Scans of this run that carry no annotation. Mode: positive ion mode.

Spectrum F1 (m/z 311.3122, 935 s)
Very strong (60-100%):
256.2643	164.8685
Strong (25-60%):
237.8778	165.9441	223.8442	180.8384	168.9541	162.8299	270.2743	172.8600	185.8882	197.8001
Medium (5-25%):
226.8253	242.8428

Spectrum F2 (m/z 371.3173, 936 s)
Very strong (60-100%):
227.1248	215.9730	253.9954
Strong (25-60%):
212.0463
Medium (5-25%):
307.1591	260.8775	254.0952	356.0657	198.0278	228.1285	328.0693	129.0519	331.8156	240.0780

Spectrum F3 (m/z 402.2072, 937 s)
Very strong (60-100%):
310.1606	335.1913
Strong (25-60%):
185.0757	256.2587
Medium (5-25%):
359.2437	319.1650	296.7820	302.8464	341.2345	293.0446	282.1226	327.1737	389.8813	383.2264

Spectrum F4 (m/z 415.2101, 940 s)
Very strong (60-100%):
271.1523
Strong (25-60%):
372.1761	149.0199	254.0934	282.1270	312.1665	329.1740	172.1283	288.8649	387.3033	310.1599	370.1993	391.2014	285.1500

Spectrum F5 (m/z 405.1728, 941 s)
Very strong (60-100%):
310.1582	328.1684	346.1792
Strong (25-60%):
387.2056	240.0767	212.0455	198.0297
Medium (5-25%):
195.1197	369.1956	259.1495	370.1169	351.8436	311.1585	149.0183

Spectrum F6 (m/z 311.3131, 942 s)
Very strong (60-100%):
256.2621
Strong (25-60%):
254.8675	197.7996	176.9666	209.8685	205.8375	232.7667
Medium (5-25%):
223.1094	237.8784	212.8658	190.0123	236.8295	257.2639	195.1166

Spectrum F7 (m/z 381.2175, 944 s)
Very strong (60-100%):
342.1677	337.1798	298.1215	340.8763	258.8807	294.8239	195.1171	265.8581	345.2180	313.2024	355.1978	319.8091	262.8552	281.0302

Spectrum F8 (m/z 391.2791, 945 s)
Very strong (60-100%):
149.0188
Medium (5-25%):
309.1509	311.1671	201.9479	312.1684	150.0209	329.1754	230.8635	129.0484	327.1628	168.0034	245.9673	222.1439	238.8244

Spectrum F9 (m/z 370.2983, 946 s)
Very strong (60-100%):
253.9957	368.3883	121.0587
Strong (25-60%):
227.1256	240.0770	275.8889	184.0164	254.0894	129.0512	281.1198	282.1290	264.0509	155.9823	198.0303

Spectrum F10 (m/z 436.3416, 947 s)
Very strong (60-100%):
169.9979	212.0448	184.0146	226.0611
Strong (25-60%):
141.9544	188.0087	198.0305	182.0701	311.1659	149.0184	254.1316
Medium (5-25%):
268.1100	150.0206	266.8407

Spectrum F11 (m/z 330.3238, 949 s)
Very strong (60-100%):
246.8578	201.9521	270.2761	244.7947	251.7916	313.2718
Strong (25-60%):
265.8569	188.9007	255.2293	254.8666	265.8745	257.8254	271.8751	245.7990

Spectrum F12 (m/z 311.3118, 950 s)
Very strong (60-100%):
256.2607
Strong (25-60%):
172.8602	162.8283	135.1113	164.8676
Medium (5-25%):
140.9470	181.8756	242.8360	168.8624	254.8684	263.9012	184.8755	165.8627	169.9969

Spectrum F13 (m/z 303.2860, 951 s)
Very strong (60-100%):
172.8573
Strong (25-60%):
200.8629
Medium (5-25%):
190.8660	145.8690	242.2438	135.1091	195.9295	149.9235	171.8696	168.9204	139.1078	128.9823	176.9263	222.9509

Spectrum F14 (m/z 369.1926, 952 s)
Very strong (60-100%):
172.8577	210.0051	253.9951	174.9451
Strong (25-60%):
129.0485	256.2604	131.9678	255.8281	184.8601	253.0821	198.0315	202.9561	199.0355	163.9442

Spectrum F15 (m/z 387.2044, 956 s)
Very strong (60-100%):
149.0184
Medium (5-25%):
211.1403	129.0492	167.0285	291.7992	201.0031	216.9106	240.0777	384.1562	198.0304	303.8300	309.1704	288.0410	306.8102

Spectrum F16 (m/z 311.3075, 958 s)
Very strong (60-100%):
256.2601
Strong (25-60%):
272.8763	254.8683	279.2311	254.2466	195.9558	230.8852	273.8793	226.0461	258.8564	293.2098	286.9445
Medium (5-25%):
267.1699	220.9740

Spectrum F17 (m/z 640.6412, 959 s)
Very strong (60-100%):
640.6346
Medium (5-25%):
329.3231	605.4295	311.3121	507.3194	607.4297	606.4315	133.0443
Weak (0-5%):
330.3234	508.3259	312.3171	385.3329	387.3138	347.8445

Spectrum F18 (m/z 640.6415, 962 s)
Very strong (60-100%):
640.6346
Medium (5-25%):
329.3207	605.4291	311.3123	507.3185	387.3116	371.3150	607.4253	606.4346	330.3264
Weak (0-5%):
312.3142	149.0400	508.3217	584.8493

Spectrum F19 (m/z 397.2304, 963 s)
Very strong (60-100%):
310.1573
Strong (25-60%):
335.1907	184.0139	313.1667
Medium (5-25%):
266.1685	271.1526	226.0608	331.1771	256.2594	311.1660	295.9079	319.1788	333.1726	356.1633

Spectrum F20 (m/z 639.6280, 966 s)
Very strong (60-100%):
639.6304
Strong (25-60%):
311.3117	329.3232
Medium (5-25%):
330.3267	312.3134	371.3144	507.3184	605.4310	405.3203	119.0279	606.4287	313.2898
Weak (0-5%):
331.2963	508.3216

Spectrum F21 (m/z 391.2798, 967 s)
Very strong (60-100%):
149.0187
Strong (25-60%):
309.1508
Medium (5-25%):
150.0213	223.9484	295.1964	211.1394	287.8065	237.8292	307.1325	297.8282	199.0276	181.0148	220.9957	187.8954

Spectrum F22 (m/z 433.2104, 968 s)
Very strong (60-100%):
169.9973	240.0776
Strong (25-60%):
172.8568	149.0181	226.0621	212.0448	198.0292	254.0954	266.1653	211.1395	184.0136	145.9603	265.8584	141.9626

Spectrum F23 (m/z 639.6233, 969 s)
Very strong (60-100%):
639.6317
Medium (5-25%):
605.4286	311.3098	329.3226	507.3216
Weak (0-5%):
606.4302	387.3112	508.3197	607.4344	330.3253	509.3206	312.3126	601.0362	406.3308

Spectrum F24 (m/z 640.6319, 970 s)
Very strong (60-100%):
311.3117	329.3223
Strong (25-60%):
330.3240	312.3148	241.2303
Medium (5-25%):
133.0432	605.4335	127.0875	313.2896	143.1195	119.0297	264.3083	199.1843	149.0401

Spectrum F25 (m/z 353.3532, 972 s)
Very strong (60-100%):
329.3213	311.3115
Medium (5-25%):
330.3270	312.3150	241.2313	309.2946	227.2150	336.1937	171.1521	213.2009	157.1353	259.2432	255.2472	155.1203

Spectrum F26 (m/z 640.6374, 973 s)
Very strong (60-100%):
640.6343
Medium (5-25%):
329.3218	311.3107	507.3185	605.4286	606.4323	508.3209	371.3145	607.4307	387.3106
Weak (0-5%):
330.3257	312.3139	211.1409	372.3214

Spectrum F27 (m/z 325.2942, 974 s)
Very strong (60-100%):
325.2914	285.2756
Strong (25-60%):
242.7958	279.0924	283.8276	267.2669	282.2762
Medium (5-25%):
285.8222	183.0983	286.2813	260.8061	249.2537	244.7958	284.8396

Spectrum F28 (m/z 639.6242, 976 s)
Very strong (60-100%):
311.3131	329.3232
Strong (25-60%):
133.0447	330.3260	312.3128
Medium (5-25%):
149.0402	405.3209	269.2604	636.6968	119.0322	639.6336	157.1340	507.3148	150.0391

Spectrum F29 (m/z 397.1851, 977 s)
Very strong (60-100%):
310.1582
Strong (25-60%):
313.1665	184.0139	377.3261	169.9983	311.1624	155.9816	254.0943
Medium (5-25%):
336.1723	212.0470	335.1906	198.0293	203.9455	309.9039

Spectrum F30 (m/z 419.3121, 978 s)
Very strong (60-100%):
211.1406	339.1973	340.2017	357.2106
Strong (25-60%):
335.1879	149.0213	184.0130	342.1994	300.8320	338.8217	362.8295	372.1312	339.7892	347.2090

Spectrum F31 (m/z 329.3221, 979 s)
Very strong (60-100%):
285.2781	262.8038	190.9280
Strong (25-60%):
327.0788	326.2935	249.7929	165.0881	270.2746	205.1039	272.8777	244.7932	187.1086	251.7883	243.0143

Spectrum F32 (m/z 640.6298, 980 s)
Very strong (60-100%):
329.3224	311.3112
Strong (25-60%):
133.0441	330.3266	312.3137
Medium (5-25%):
149.0387	143.1204	185.1679	310.3002	507.3203	199.1841	178.9974	259.2460	119.0323

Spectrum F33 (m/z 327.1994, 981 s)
Very strong (60-100%):
279.0909	325.2919	285.2778	174.9872	183.0967
Strong (25-60%):
260.8085	311.3091	286.2811	313.2710	268.2704	282.2801	270.2742	271.2821	176.9850

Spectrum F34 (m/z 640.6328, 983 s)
Very strong (60-100%):
640.6336
Medium (5-25%):
605.4285	329.3238	311.3131	507.3201	330.3267	606.4300	371.3153	387.3126
Weak (0-5%):
406.3236	508.3186	312.3144	607.4294	149.0389

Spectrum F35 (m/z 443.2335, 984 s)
Very strong (60-100%):
310.1560
Strong (25-60%):
149.0176	387.1649	328.1696	312.1741	311.1583	212.0459	211.1408	256.0953	133.0435	336.1747	348.8617	184.0129	282.1218

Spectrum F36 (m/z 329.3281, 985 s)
Very strong (60-100%):
285.2771	270.2769
Strong (25-60%):
243.8065	326.2922	254.8644	247.7980	247.8793	209.8250	211.1374	173.8666	228.9657	257.2479	262.8042	244.7942

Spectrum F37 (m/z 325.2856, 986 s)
Very strong (60-100%):
279.0910	285.2753
Strong (25-60%):
183.0963	174.9865	209.1153	262.8057	242.7948	311.3135	283.8271	270.2754
Medium (5-25%):
286.2787	284.8323	267.9029	205.1033

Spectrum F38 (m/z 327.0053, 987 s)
Very strong (60-100%):
285.2758
Strong (25-60%):
279.0908	325.2921	283.8258	242.7966	174.9861	246.8604
Medium (5-25%):
280.0950	183.0966	244.7930	282.2823	309.2978	267.2682	237.1092

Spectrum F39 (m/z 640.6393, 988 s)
Very strong (60-100%):
640.6342
Medium (5-25%):
311.3105	329.3228	507.3177	605.4312	387.3148	405.3187	606.4272
Weak (0-5%):
508.3195	607.4288	211.1400	172.1293	371.3145	133.0436

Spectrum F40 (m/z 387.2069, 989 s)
Very strong (60-100%):
149.0180
Medium (5-25%):
282.0645	129.0501	288.8656	224.0952	225.9794	259.0752	268.8543	310.1722	171.8605	276.9366	198.9562	150.0220	173.9807

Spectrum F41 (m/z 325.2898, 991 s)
Very strong (60-100%):
279.0911	162.8299	245.8932
Strong (25-60%):
202.8690	167.9992	235.8340	280.0974	190.9290	267.0586	233.8458	201.0432	215.8643	245.9475	148.0916

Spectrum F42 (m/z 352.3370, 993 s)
Very strong (60-100%):
227.1990	336.1925	165.8681	123.1130
Strong (25-60%):
191.9940	254.8408	252.8702	196.9491	127.0881	190.8686	224.8470	280.1353	206.9712	140.8930

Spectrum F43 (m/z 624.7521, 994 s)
Very strong (60-100%):
579.8036	281.0514
Strong (25-60%):
355.0704	325.1285	157.1334	427.6922	463.1088	471.9375	327.8941	221.0823	497.7148	215.0007	309.1331	372.1702

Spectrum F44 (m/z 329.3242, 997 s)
Very strong (60-100%):
270.2768
Strong (25-60%):
221.9373	254.8641	208.8362	148.9302	235.8318	155.1008	216.8232	232.7677	209.8234	165.0878	266.8619	198.0376	159.9758

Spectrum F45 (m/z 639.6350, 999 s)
Very strong (60-100%):
311.3113	329.3233
Strong (25-60%):
133.0459
Medium (5-25%):
330.3253	149.0396	639.6371	312.3134	310.1563	157.1364	241.2316	313.2945	171.1525	119.0311	211.1400

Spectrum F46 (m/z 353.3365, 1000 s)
Very strong (60-100%):
329.3224	311.3115
Strong (25-60%):
309.2960	312.3144	127.0885	185.1673
Medium (5-25%):
330.3260	227.2154	171.1514	213.2005	157.1364	259.2435	241.2319	245.2259

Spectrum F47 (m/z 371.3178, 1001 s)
Very strong (60-100%):
121.0576	253.9940	174.9462	210.0025
Strong (25-60%):
235.8272	252.9806	237.8289	214.8051	368.3904	139.0018	165.0877	149.0396	205.8820	204.8966

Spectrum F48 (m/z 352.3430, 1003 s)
Very strong (60-100%):
127.0879
Strong (25-60%):
227.1984	143.1219	249.2553	160.9852	219.9748	151.1069	154.0682	165.0852	182.8328	177.0853	203.9478	199.0009	232.7674

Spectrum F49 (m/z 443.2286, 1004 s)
Very strong (60-100%):
311.1588	405.1709	387.1663	402.2097	310.1559	424.1814	149.0203
Strong (25-60%):
371.2078	387.0558	420.2187	285.1477	400.7555	338.1868	361.8629

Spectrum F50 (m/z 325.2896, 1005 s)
Very strong (60-100%):
279.0924
Strong (25-60%):
162.8294	280.0974
Medium (5-25%):
172.8574	151.9529	213.0694	155.9846	225.8394	199.1095	245.8894	200.8333	190.8697	243.8500	242.7946

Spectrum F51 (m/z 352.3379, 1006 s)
Very strong (60-100%):
267.0769	227.1984	211.1404	172.8562	207.8247
Strong (25-60%):
190.8668	129.1029	215.1786	183.8230	280.1316	257.2606	153.1037	168.9771	204.9444

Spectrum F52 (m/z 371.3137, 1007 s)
Very strong (60-100%):
227.1249	368.3868	253.9957
Strong (25-60%):
271.1282	129.0504	258.9529	226.0607	240.0770	327.2068	291.8180	241.9123	170.0000	268.1141	310.1552

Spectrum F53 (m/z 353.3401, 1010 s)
Very strong (60-100%):
329.3226	311.3109
Strong (25-60%):
312.3139	330.3240	227.2151
Medium (5-25%):
199.1835	241.2319	309.2971	336.1965	259.2432	217.1948	213.1992	127.0879	157.1355

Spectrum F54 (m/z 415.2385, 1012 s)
Very strong (60-100%):
397.2950	271.1546
Strong (25-60%):
371.2005	172.1280	272.1552	352.9038	209.1098	372.1786	341.8594	413.2675	394.8214	338.0513	326.8499	388.2045

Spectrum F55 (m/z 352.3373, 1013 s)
Very strong (60-100%):
211.1844	262.8676	267.0763	336.1937	164.1031	228.2011	211.1389
Strong (25-60%):
245.0568	193.0240	217.0496	225.1222	142.0442	209.0197	139.9716

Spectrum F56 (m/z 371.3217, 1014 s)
Very strong (60-100%):
210.0074	165.0851	180.0965	278.9864
Strong (25-60%):
113.9572	322.8025	264.8247	180.0496	295.1932	129.0487	253.0250	216.8820	248.8551	214.8239

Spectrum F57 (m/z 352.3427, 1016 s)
Very strong (60-100%):
311.3111	329.3220
Strong (25-60%):
171.1517	312.3130	127.0881
Medium (5-25%):
259.2435	330.3258	241.2319	157.1358	185.1670	213.2000	273.2553	129.1042	227.2155

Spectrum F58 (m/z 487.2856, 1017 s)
Very strong (60-100%):
317.0490	228.2301	215.9735
Strong (25-60%):
268.1098	328.1613	386.2867	168.0546	379.7117	428.2687	287.0142	228.9714	295.0925	311.8569	229.1131

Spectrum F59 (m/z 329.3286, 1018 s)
Very strong (60-100%):
285.2764	326.2928	254.8642
Strong (25-60%):
244.7926	174.9868	246.9389	262.8068	158.9563	270.2740	282.2760	243.8790	153.0668	243.8086	201.9536

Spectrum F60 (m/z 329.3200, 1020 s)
Very strong (60-100%):
285.2760
Strong (25-60%):
249.7919	282.2782	227.1955	244.7930	246.8598	267.2639	225.0416	230.8667	174.9895	270.2774	201.9513	184.9424	268.2652

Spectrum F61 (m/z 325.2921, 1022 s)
Very strong (60-100%):
325.2928	285.2772
Strong (25-60%):
174.9879	279.0925	244.7932	183.0976	289.1994
Medium (5-25%):
280.0909	245.8014	243.8043	218.8634	282.2774	286.8302	242.7962

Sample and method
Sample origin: Aspergillus terreus
MS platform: impact II
Medium: AF6
Strain: NIH2624
Method: impact II
Project: Aspergillus terreus NIH2624 in different media
Tags: Aspergillus terreus NIH2624, Aspergillus
Accession: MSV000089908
